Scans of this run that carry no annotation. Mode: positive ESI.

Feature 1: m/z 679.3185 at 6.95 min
> 677.4777;23
> 367.1355;8
> 366.1392;15
> 365.1355;100
> 338.1087;20
> 337.1055;46

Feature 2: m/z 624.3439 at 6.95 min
> 621.4434;12
> 620.4399;10
> 589.4135;8
> 427.1711;10
> 370.1299;8
> 369.1292;14
> 337.1051;24
> 311.2557;16
> 221.1210;27
> 164.0802;11
> 163.0762;100
> 149.0249;13
> 106.0374;7
> 105.0324;25

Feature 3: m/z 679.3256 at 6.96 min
> 677.4735;7
> 366.1368;15
> 365.1360;100
> 338.1065;10
> 337.1045;48

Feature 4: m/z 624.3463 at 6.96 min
> 622.4515;9
> 622.3404;11
> 369.1355;12
> 338.1765;9
> 337.1055;31
> 311.2471;12
> 255.2307;11
> 165.0956;8
> 164.0776;16
> 163.0753;100
> 161.0740;8
> 107.0861;8
> 107.0449;10
> 105.0326;20

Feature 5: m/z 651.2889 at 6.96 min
> 612.2831;4
> 365.1325;11
> 339.1113;4
> 338.1084;26
> 337.1042;100
> 277.2136;4

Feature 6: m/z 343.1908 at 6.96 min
> 285.1781;7
> 270.1684;6
> 265.0038;8
> 257.1400;6
> 240.2184;7
> 217.0888;7
> 215.0869;6
> 189.1607;6
> 171.0339;6
> 164.0791;20
> 163.0753;100
> 159.1143;6
> 105.0334;51
> 95.0819;6

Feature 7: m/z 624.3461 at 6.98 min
> 427.1752;7
> 370.1349;5
> 369.1358;7
> 222.1181;4
> 221.1177;20
> 164.0771;14
> 163.0751;100
> 105.0320;16

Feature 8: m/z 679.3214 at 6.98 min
> 677.4850;5
> 677.4466;4
> 367.1415;13
> 366.1388;21
> 365.1357;100
> 338.1082;17
> 337.1059;48

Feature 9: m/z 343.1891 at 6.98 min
> 325.2968;6
> 324.3508;5
> 269.0651;7
> 267.1671;5
> 261.1119;6
> 208.1230;7
> 164.0761;16
> 163.0747;100
> 162.1862;5
> 142.1122;5
> 118.0821;5
> 117.9633;7
> 107.9644;6
> 105.0335;84

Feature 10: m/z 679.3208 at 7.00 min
> 676.4911;4
> 675.9819;5
> 366.1391;24
> 365.1355;100
> 338.1064;12
> 337.1054;52

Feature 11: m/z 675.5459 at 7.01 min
> 366.1394;8
> 365.1367;100
> 338.1047;4
> 337.1046;44
> 163.0758;6

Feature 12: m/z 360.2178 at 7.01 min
> 164.0782;11
> 163.0751;100
> 106.0376;5
> 105.0338;25

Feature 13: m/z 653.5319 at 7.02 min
> 644.9346;6
> 365.1376;6
> 339.1096;9
> 338.1092;26
> 337.1042;100

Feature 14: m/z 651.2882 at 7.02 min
> 645.4440;7
> 644.9443;11
> 365.1407;4
> 338.1054;26
> 337.1049;100

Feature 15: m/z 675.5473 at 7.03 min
> 366.1396;15
> 365.1352;100
> 338.1022;8
> 337.1057;38

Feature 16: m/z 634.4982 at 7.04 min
> 632.9642;17
> 632.4579;16
> 632.4445;18
> 631.9506;100
> 631.4506;86
> 631.2473;16
> 625.4081;25
> 623.4412;18
> 622.9431;20
> 377.2104;14
> 337.1006;15
> 321.1256;9
> 155.0999;9
> 133.0841;40

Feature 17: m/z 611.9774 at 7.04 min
> 610.4366;38
> 609.9380;100
> 609.4361;90
> 603.3942;12
> 601.9418;11
> 601.4231;22
> 600.9249;18
> 576.4674;8
> 421.2379;8
> 337.1069;11
> 180.8271;8
> 177.1109;9
> 144.0766;11
> 133.0854;13

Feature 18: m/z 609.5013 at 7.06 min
> 607.4233;28
> 603.4034;50
> 601.4197;66
> 600.9230;47
> 395.3646;48
> 370.1385;33
> 365.1355;41
> 275.2017;25
> 267.1544;36
> 265.1693;40
> 256.2772;30
> 163.0750;100
> 133.0863;42
> 124.0849;25

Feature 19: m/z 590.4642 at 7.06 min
> 588.9271;30
> 588.4215;20
> 587.9247;100
> 587.4244;60
> 581.3900;15
> 579.9181;15
> 579.4019;15
> 578.9111;23
> 555.3978;12
> 480.8056;12
> 378.2099;18
> 337.1028;28
> 177.1098;19
> 133.0872;20

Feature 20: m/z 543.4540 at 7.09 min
> 538.3604;10
> 537.8616;30
> 537.3587;22
> 536.3856;9
> 535.8846;33
> 535.3848;48
> 534.8815;100
> 337.1043;13
> 327.7559;9
> 289.1623;9
> 265.1667;8
> 232.1328;11
> 221.1370;10
> 133.0841;15

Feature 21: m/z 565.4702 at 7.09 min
> 563.4044;23
> 562.3286;22
> 557.3949;100
> 556.8948;91
> 555.8423;25
> 548.8009;22
> 386.4694;26
> 349.7729;23
> 336.7631;22
> 333.1844;23
> 328.1681;23
> 229.0727;23
> 207.0773;25
> 133.0871;33

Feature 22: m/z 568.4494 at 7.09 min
> 566.4154;30
> 565.9089;80
> 565.4074;100
> 557.3981;18
> 556.8963;35
> 426.2962;12
> 333.1864;16
> 299.9908;12
> 297.2354;12
> 286.2805;16
> 271.9327;12
> 232.1281;12
> 221.1384;16
> 133.0868;16

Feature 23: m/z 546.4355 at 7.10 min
> 544.8989;16
> 544.4010;43
> 543.8987;80
> 543.3970;100
> 537.8639;11
> 537.3643;28
> 535.3839;38
> 534.8849;37
> 450.2961;10
> 338.1084;12
> 337.0980;26
> 221.1420;11
> 199.1280;8
> 133.0873;13

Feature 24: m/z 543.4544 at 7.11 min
> 537.8582;75
> 537.3652;75
> 535.8880;67
> 535.3807;76
> 534.8812;85
> 437.2772;52
> 400.0118;41
> 377.2204;43
> 337.1060;89
> 333.1875;55
> 305.7622;41
> 144.0804;56
> 133.0857;100
> 102.0686;39

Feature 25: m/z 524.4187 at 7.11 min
> 522.8911;11
> 522.3865;26
> 521.8884;73
> 521.3849;100
> 516.3496;13
> 515.8475;40
> 515.3502;32
> 513.8698;26
> 513.3730;43
> 512.8696;52
> 414.7626;9
> 265.1635;9
> 221.1392;9
> 133.0863;22

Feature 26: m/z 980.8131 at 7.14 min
> 803.3796;82
> 786.0554;82
> 722.5698;93
> 719.0096;75
> 676.3102;79
> 634.9929;96
> 476.3412;75
> 365.1334;75
> 285.2725;75
> 278.1714;86
> 247.1395;75
> 232.1071;100
> 195.1412;79
> 128.0628;86

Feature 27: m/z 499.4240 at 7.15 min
> 497.3481;13
> 493.8341;23
> 493.3373;44
> 492.7920;11
> 491.8666;26
> 491.3592;61
> 490.8596;100
> 483.3836;10
> 395.2326;10
> 392.7472;10
> 384.2358;13
> 230.1575;10
> 177.1123;15
> 133.0860;23

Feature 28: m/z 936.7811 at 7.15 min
> 921.6726;61
> 920.6447;100
> 919.6545;71
> 810.8750;47
> 508.7684;37
> 314.7801;46
> 309.2139;44
> 299.1825;37
> 285.2692;41
> 280.2012;44
> 232.1344;47
> 221.1298;37
> 170.0967;37
> 133.0871;36

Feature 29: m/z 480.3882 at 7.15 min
> 478.8673;18
> 478.3632;31
> 477.8602;51
> 477.3588;71
> 471.8244;57
> 471.3215;76
> 469.8498;26
> 469.3458;70
> 468.8457;100
> 460.3333;18
> 373.2133;27
> 371.2336;17
> 285.2802;25
> 133.0850;30

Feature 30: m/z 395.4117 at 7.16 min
> 213.1650;36
> 173.1304;56
> 169.0844;42
> 159.1155;100
> 145.1001;52
> 143.0857;36
> 133.1017;61
> 132.0870;42
> 131.0873;40
> 125.1324;43
> 119.0874;54
> 105.0676;45
> 103.0547;38
> 91.0535;43

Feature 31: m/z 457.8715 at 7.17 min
> 456.3502;15
> 455.8460;24
> 455.3506;29
> 450.3115;22
> 449.8146;72
> 449.3087;100
> 447.3329;56
> 446.8322;73
> 351.2027;22
> 348.7223;15
> 340.2103;16
> 285.2758;14
> 177.1109;19
> 133.0857;23

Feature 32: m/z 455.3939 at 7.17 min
> 450.3123;10
> 449.8095;37
> 449.3098;94
> 447.8325;24
> 447.3310;80
> 446.8310;100
> 439.3480;9
> 438.3127;13
> 351.6939;8
> 351.2016;24
> 348.7237;17
> 340.2056;11
> 177.1133;16
> 133.0849;17

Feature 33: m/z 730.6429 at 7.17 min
> 714.5446;38
> 713.5491;46
> 677.4686;39
> 435.0933;38
> 405.3255;35
> 390.9579;35
> 337.1029;55
> 291.2233;38
> 289.2333;78
> 250.2057;35
> 233.1764;46
> 231.1964;92
> 174.1586;62
> 173.1526;100

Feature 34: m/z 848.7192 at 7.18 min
> 834.5976;12
> 832.6109;49
> 831.6072;100
> 664.6600;11
> 635.3729;12
> 529.3087;16
> 435.2095;10
> 353.2174;28
> 318.2073;12
> 285.2826;18
> 177.1115;34
> 161.1145;10
> 133.0845;31
> 117.0895;23

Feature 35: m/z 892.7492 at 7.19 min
> 878.6496;37
> 876.6287;66
> 875.6326;100
> 825.9128;35
> 781.7468;42
> 404.2701;34
> 359.9564;34
> 348.2393;43
> 337.1042;40
> 329.3147;37
> 221.1388;42
> 205.0939;34
> 133.0822;60
> 117.0911;35

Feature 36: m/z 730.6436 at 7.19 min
> 715.5546;33
> 714.5441;37
> 713.5421;57
> 668.1295;29
> 547.2609;33
> 387.3144;33
> 295.1006;33
> 290.2403;31
> 231.1965;100
> 175.1243;46
> 173.1571;86
> 160.9959;33
> 115.1125;51
> 115.0747;30

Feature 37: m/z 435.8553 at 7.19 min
> 433.3271;31
> 428.3006;27
> 427.7990;57
> 427.2978;100
> 425.8183;26
> 425.3188;32
> 424.8233;41
> 416.3002;21
> 329.6857;22
> 329.1870;35
> 326.7058;19
> 318.1925;16
> 177.1121;17
> 133.0846;30

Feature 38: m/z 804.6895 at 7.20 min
> 796.0395;11
> 789.5820;13
> 788.5827;65
> 787.5809;100
> 591.3582;10
> 367.1779;11
> 330.3079;10
> 329.3058;18
> 309.1974;13
> 285.2786;13
> 221.1378;14
> 177.1133;18
> 133.0870;25
> 117.0904;12

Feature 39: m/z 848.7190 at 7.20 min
> 832.6068;41
> 831.6005;100
> 518.0209;30
> 318.9418;26
> 275.2015;29
> 261.2180;28
> 261.1120;26
> 251.1878;29
> 243.1053;29
> 214.1055;26
> 179.1388;30
> 133.0875;26
> 104.0628;29
> 97.1030;28

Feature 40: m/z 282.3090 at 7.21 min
> 265.2535;100
> 248.2453;40
> 247.2426;84
> 240.2352;34
> 149.1296;30
> 142.1229;39
> 135.1166;51
> 128.1062;34
> 127.1105;25
> 125.0963;26
> 123.1161;26
> 121.1011;42
> 111.1151;53
> 109.1028;24

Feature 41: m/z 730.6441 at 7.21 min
> 717.3734;22
> 713.5416;32
> 675.4931;21
> 567.4144;23
> 347.2689;22
> 345.1591;19
> 337.0906;21
> 317.0202;23
> 313.1945;23
> 233.1725;26
> 232.2009;19
> 231.1959;49
> 173.1530;100
> 115.1111;22

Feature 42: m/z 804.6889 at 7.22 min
> 789.5770;27
> 788.5881;29
> 787.5734;100
> 743.5657;26
> 657.9417;20
> 582.2675;18
> 566.9978;21
> 549.2858;17
> 356.1529;18
> 320.2071;19
> 177.1151;20
> 133.0865;63
> 131.0817;17
> 109.0683;20

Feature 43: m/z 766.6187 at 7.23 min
> 764.5876;75
> 764.4275;42
> 763.5850;100
> 762.5916;84
> 702.5513;38
> 632.7001;38
> 449.0085;38
> 443.5316;45
> 437.2940;39
> 391.2645;41
> 365.1415;39
> 338.8242;38
> 337.1028;52
> 243.2634;67

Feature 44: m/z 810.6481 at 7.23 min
> 808.8660;89
> 806.6151;100
> 660.0189;75
> 513.0914;86
> 472.1585;86
> 421.2910;75
> 411.2677;100
> 377.2542;75
> 356.2392;71
> 337.1034;82
> 307.2521;100
> 186.1270;71
> 178.1184;86
> 107.9665;75

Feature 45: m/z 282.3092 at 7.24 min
> 266.2545;44
> 265.2528;100
> 248.2437;32
> 247.2407;73
> 212.2008;27
> 177.1622;26
> 156.1383;27
> 151.1509;31
> 149.1317;33
> 125.0960;31
> 121.1014;27
> 111.1181;30
> 109.1029;35
> 100.0772;26

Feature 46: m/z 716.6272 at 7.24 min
> 701.5337;10
> 700.5292;53
> 699.5270;100
> 461.3774;9
> 353.2161;9
> 329.3034;11
> 309.1939;15
> 293.1946;9
> 285.2785;18
> 265.1650;17
> 221.1348;10
> 177.1121;19
> 175.0914;8
> 117.0919;13

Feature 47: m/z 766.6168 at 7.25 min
> 745.5520;100
> 571.2953;86
> 467.2939;89
> 450.3145;86
> 439.2921;100
> 439.0920;79
> 317.2010;79
> 285.2859;82
> 277.1510;86
> 276.8730;89
> 273.0455;75
> 193.0803;86
> 179.0112;75
> 134.0852;75

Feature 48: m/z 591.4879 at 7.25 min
> 589.4163;18
> 430.3699;9
> 429.3772;17
> 412.3649;45
> 411.3625;100
> 384.0892;8
> 366.1350;13
> 277.0749;8
> 212.1465;9
> 157.0996;9
> 149.1003;8
> 135.0770;9
> 121.1043;8
> 107.0533;8

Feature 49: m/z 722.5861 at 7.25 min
> 719.5682;42
> 718.5501;100
> 701.5612;19
> 591.9651;20
> 510.4424;19
> 483.3792;19
> 433.2664;19
> 428.2365;19
> 415.2610;19
> 382.1294;21
> 381.1103;27
> 283.2412;19
> 267.1667;22
> 151.1245;28

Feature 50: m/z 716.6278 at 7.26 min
> 701.5306;13
> 700.5253;54
> 699.5248;100
> 567.4429;9
> 503.3108;14
> 417.3378;8
> 329.3046;12
> 285.2776;11
> 265.1637;16
> 221.1396;14
> 177.1120;11
> 175.0953;10
> 161.1195;7
> 133.0871;33

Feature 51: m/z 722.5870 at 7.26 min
> 720.9778;52
> 720.5504;66
> 720.2999;48
> 719.5526;89
> 718.5430;100
> 693.2966;55
> 481.1653;57
> 479.2919;50
> 455.0361;50
> 367.2389;48
> 337.0991;70
> 255.2151;48
> 233.1744;48
> 189.0488;45

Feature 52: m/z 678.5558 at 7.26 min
> 675.5401;5
> 366.1371;18
> 365.1364;100
> 338.1102;13
> 337.1042;54

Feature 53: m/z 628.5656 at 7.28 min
> 613.4780;15
> 612.4714;49
> 611.4723;100
> 523.4126;12
> 415.2523;24
> 371.2357;8
> 286.2763;10
> 285.2776;24
> 265.1629;16
> 221.1348;9
> 197.2287;10
> 178.1149;8
> 177.1097;24
> 133.0868;31

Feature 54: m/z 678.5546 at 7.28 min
> 675.5388;4
> 674.5364;4
> 366.1397;18
> 365.1357;100
> 338.1090;15
> 337.1055;40

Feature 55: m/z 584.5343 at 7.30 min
> 569.4537;14
> 568.4495;45
> 567.4465;100
> 479.4087;8
> 372.2271;9
> 371.2280;24
> 329.3046;21
> 327.2077;11
> 285.2776;15
> 283.1810;10
> 266.1674;9
> 265.1683;12
> 221.1394;19
> 177.1136;20

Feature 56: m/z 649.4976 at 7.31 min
> 647.4655;7
> 458.2950;4
> 383.1041;5
> 376.1624;4
> 338.1098;30
> 337.1054;100
> 315.1188;7
> 313.3003;5
> 309.0671;4
> 306.1763;4
> 304.3249;6
> 268.8533;4
> 242.0371;4
> 175.1117;5

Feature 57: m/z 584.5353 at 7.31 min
> 569.4509;9
> 568.4473;36
> 567.4474;100
> 479.3949;4
> 372.2276;4
> 371.2270;18
> 329.3065;14
> 309.1922;6
> 285.2794;11
> 265.1649;10
> 241.2507;7
> 221.1388;9
> 177.1125;18
> 133.0861;27

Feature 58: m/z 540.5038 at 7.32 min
> 525.4301;7
> 524.4214;38
> 523.4206;100
> 330.3107;5
> 329.3021;16
> 327.2020;19
> 309.1923;5
> 285.2785;14
> 241.2512;4
> 197.2274;4
> 178.1185;5
> 177.1124;4
> 133.0867;11

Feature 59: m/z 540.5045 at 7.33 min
> 525.4252;8
> 524.4252;35
> 523.4202;100
> 329.3063;13
> 327.2024;23
> 285.2787;14
> 265.1641;4
> 241.2528;5
> 221.1383;9
> 177.1106;12
> 133.0857;22

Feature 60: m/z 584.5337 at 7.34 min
> 581.8167;10
> 568.4517;38
> 567.4450;100
> 503.2984;10
> 372.2256;12
> 371.2304;27
> 323.2669;15
> 319.3005;10
> 309.1887;19
> 285.2814;21
> 265.1615;11
> 261.1537;10
> 177.1100;10
> 133.0856;10

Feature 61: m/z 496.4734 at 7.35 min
> 481.3994;8
> 480.3975;37
> 479.3949;100
> 329.3060;7
> 285.2770;17
> 283.1750;25
> 221.1363;5
> 177.1119;14
> 133.0862;13

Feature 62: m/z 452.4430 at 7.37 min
> 437.3773;6
> 436.3717;28
> 435.3680;100
> 391.3336;6
> 329.3027;6
> 285.2771;12
> 241.2504;5
> 240.1507;7
> 239.1492;35
> 177.1122;15
> 133.0860;20

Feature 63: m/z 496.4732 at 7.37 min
> 481.3972;12
> 480.3976;20
> 479.3940;100
> 435.3552;5
> 391.3286;8
> 329.3037;6
> 286.2763;5
> 285.2782;17
> 284.1779;9
> 283.1742;22
> 241.2510;7
> 221.1374;5
> 177.1129;18
> 133.0856;13

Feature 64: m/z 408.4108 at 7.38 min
> 392.3444;34
> 391.3420;100
> 347.3152;5
> 285.2752;7
> 196.1254;13
> 195.1223;29
> 177.1119;10
> 155.1767;5
> 133.0860;10
> 127.1487;5

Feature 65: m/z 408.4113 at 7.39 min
> 393.3464;9
> 392.3462;27
> 391.3418;100
> 347.3183;7
> 303.2920;4
> 285.2756;5
> 195.1222;44
> 177.1115;10
> 133.0858;12
> 113.1315;4

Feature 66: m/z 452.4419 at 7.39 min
> 437.3712;7
> 436.3670;27
> 435.3668;100
> 407.3619;5
> 329.3081;6
> 285.2797;9
> 240.1500;7
> 239.1485;29
> 221.1370;9
> 197.2266;9
> 177.1125;15
> 141.1626;7
> 133.0853;13
> 127.1531;4

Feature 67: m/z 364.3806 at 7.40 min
> 348.3246;9
> 347.3147;59
> 325.1964;6
> 303.2844;6
> 286.2846;5
> 204.0786;5
> 179.1574;5
> 155.1791;6
> 154.9984;6
> 151.0972;100
> 150.8166;5
> 134.0922;6
> 133.0861;20
> 127.1512;11

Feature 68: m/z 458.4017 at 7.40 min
> 434.0822;68
> 424.7380;62
> 373.2718;74
> 353.2210;62
> 340.8033;71
> 335.1744;76
> 317.1795;65
> 301.0456;68
> 265.0720;65
> 179.0031;62
> 157.1219;71
> 141.1138;100
> 111.1190;62
> 105.1242;62

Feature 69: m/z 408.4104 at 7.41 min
> 392.3448;17
> 391.3412;100
> 365.1367;10
> 215.1425;9
> 211.1312;8
> 210.1040;11
> 209.1340;8
> 196.1200;10
> 195.1228;33
> 177.1131;9
> 163.1448;14
> 151.0952;15
> 139.0971;9
> 133.0853;29

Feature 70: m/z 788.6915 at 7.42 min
> 772.5833;46
> 771.5905;47
> 367.2715;33
> 349.2574;33
> 347.2742;39
> 289.2363;38
> 233.1766;58
> 231.1924;68
> 189.1391;25
> 174.1618;36
> 173.1545;100
> 129.0931;23
> 117.0904;38
> 115.1152;38

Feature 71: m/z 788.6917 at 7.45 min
> 772.5830;24
> 771.5874;38
> 367.2733;16
> 365.1401;26
> 349.2550;21
> 347.2747;33
> 337.1021;21
> 289.2355;16
> 232.1996;20
> 231.1969;43
> 174.1518;22
> 173.1537;100
> 117.0919;25
> 115.1129;39

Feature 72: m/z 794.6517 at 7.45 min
> 791.6349;58
> 790.6190;70
> 777.5057;73
> 635.0079;50
> 632.5853;50
> 609.3602;58
> 568.8221;48
> 506.3436;65
> 445.3173;62
> 366.1509;55
> 365.1347;100
> 241.0730;50
> 197.1404;50
> 175.1564;48

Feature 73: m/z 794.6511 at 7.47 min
> 791.6210;21
> 791.5437;24
> 735.4528;19
> 713.3588;19
> 482.3829;22
> 481.2800;100
> 451.3116;25
> 415.2204;19
> 399.7654;20
> 310.2810;18
> 171.1380;18
> 147.1113;17
> 143.1023;21
> 115.1152;19

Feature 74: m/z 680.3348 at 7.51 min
> 367.1411;7
> 366.1396;33
> 365.1354;100
> 338.1084;15
> 337.1049;45

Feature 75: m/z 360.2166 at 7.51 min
> 164.0779;13
> 163.0752;100
> 105.0330;25

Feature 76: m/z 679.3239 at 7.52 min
> 366.1406;22
> 365.1362;100
> 338.1077;11
> 337.1053;48

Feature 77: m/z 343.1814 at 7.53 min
> 322.1956;5
> 299.7778;5
> 297.7914;5
> 295.2374;5
> 190.0480;5
> 177.1143;4
> 164.0775;18
> 163.0746;100
> 112.0893;4
> 106.0344;5
> 105.0334;25
> 104.9246;5
> 98.9742;5

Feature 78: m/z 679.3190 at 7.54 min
> 366.1393;26
> 365.1360;100
> 338.1086;11
> 337.1065;52

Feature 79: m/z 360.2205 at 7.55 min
> 164.0802;11
> 163.0757;100
> 105.0334;33

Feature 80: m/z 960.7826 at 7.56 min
> 943.6667;28
> 892.9757;20
> 524.2848;18
> 366.1366;18
> 354.3058;20
> 339.1759;21
> 310.2783;20
> 309.2805;100
> 309.1441;18
> 302.1784;21
> 291.2812;19
> 263.1302;20
> 175.1008;20
> 156.1516;21

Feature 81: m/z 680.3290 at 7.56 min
> 366.1409;20
> 365.1360;100
> 338.1080;15
> 337.1052;72

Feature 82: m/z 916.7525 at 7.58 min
> 807.9869;21
> 790.0518;21
> 789.9958;56
> 677.9745;42
> 453.9557;36
> 432.9108;19
> 341.9366;23
> 310.2780;33
> 309.2777;100
> 308.9763;21
> 234.9266;20
> 149.0615;19
> 138.0977;18
> 95.0879;19

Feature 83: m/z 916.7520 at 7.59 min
> 899.6165;22
> 789.9922;55
> 677.9794;60
> 655.9831;14
> 576.2890;23
> 566.9684;22
> 565.9610;17
> 454.9271;14
> 453.9449;18
> 431.9565;20
> 321.9306;26
> 310.2761;21
> 309.2790;100
> 271.9364;15

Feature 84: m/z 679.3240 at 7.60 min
> 367.1406;4
> 366.1399;26
> 365.1360;100
> 338.1092;14
> 337.1063;53

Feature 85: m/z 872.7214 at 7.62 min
> 861.6191;19
> 856.6124;23
> 855.6118;27
> 855.5884;21
> 441.3490;29
> 380.3230;24
> 365.1342;32
> 310.2871;19
> 309.2793;100
> 293.2185;30
> 203.0774;20
> 169.0999;21
> 156.0821;18
> 148.1265;18

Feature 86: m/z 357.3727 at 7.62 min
> 355.2859;11
> 321.3163;16
> 303.3029;9
> 205.1982;8
> 195.1718;10
> 181.1584;14
> 167.1429;10
> 163.1453;20
> 163.0754;100
> 154.1301;9
> 153.1255;8
> 139.1135;9
> 121.0985;8
> 105.0323;30

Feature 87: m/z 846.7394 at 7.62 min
> 844.5728;50
> 829.6144;76
> 675.3541;45
> 564.8982;55
> 531.3418;48
> 445.2084;43
> 365.1339;65
> 337.1057;72
> 231.1962;57
> 219.0739;40
> 192.1891;48
> 175.1591;45
> 173.1519;100
> 165.0933;41

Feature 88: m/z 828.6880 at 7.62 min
> 812.5974;19
> 811.5721;38
> 414.4351;20
> 337.1870;10
> 310.2824;33
> 309.2764;100
> 273.2132;11
> 266.0572;10
> 231.1940;16
> 177.1124;10
> 173.1542;12
> 121.1017;18
> 119.0858;11
> 110.1028;11

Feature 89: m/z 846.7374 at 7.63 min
> 843.5953;54
> 829.6224;76
> 551.4401;38
> 447.3145;34
> 347.2815;41
> 338.1066;41
> 337.1072;52
> 309.2281;34
> 289.2399;100
> 233.1718;68
> 231.1950;85
> 173.1547;83
> 117.0892;68
> 115.1102;68

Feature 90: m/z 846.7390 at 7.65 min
> 830.6248;70
> 829.6246;90
> 405.3183;23
> 349.2612;24
> 347.2809;35
> 331.2186;23
> 313.2047;27
> 295.1954;29
> 289.2368;65
> 232.2003;48
> 231.1947;72
> 174.1576;33
> 173.1531;100
> 115.1128;41

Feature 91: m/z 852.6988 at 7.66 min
> 850.6555;44
> 849.6639;100
> 848.6475;100
> 644.8102;42
> 564.3834;37
> 473.3174;40
> 313.1983;40
> 282.2818;37
> 266.1318;37
> 232.2011;63
> 213.1049;74
> 205.1225;35
> 173.1572;39
> 138.0650;42

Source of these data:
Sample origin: Homo sapiens
Mass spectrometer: maXis
Study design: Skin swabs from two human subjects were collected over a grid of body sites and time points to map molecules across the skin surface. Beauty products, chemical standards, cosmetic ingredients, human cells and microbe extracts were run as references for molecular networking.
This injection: material: skin swab
Dataset: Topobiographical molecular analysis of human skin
